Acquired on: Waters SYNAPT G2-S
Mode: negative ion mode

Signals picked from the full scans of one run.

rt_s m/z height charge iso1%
850 237.921 1.5e2 - -
853 245.858 4.2e2 - -
853 226.875 1.5e2 - -
857 354.828 2.0e2 - -
861 241.880 5.9e2 - -
861 339.858 5.2e2 - -
865 272.879 3.2e2 - -
865 156.895 2.1e2 - -
870 316.883 3.6e2 - -
870 439.815 2.3e2 - -
870 511.841 2.0e2 - -
870 113.988 1.3e2 - -
878 146.933 8.8e2 - -
881 390.888 2.1e2 - -
881 392.775 1.2e2 - -
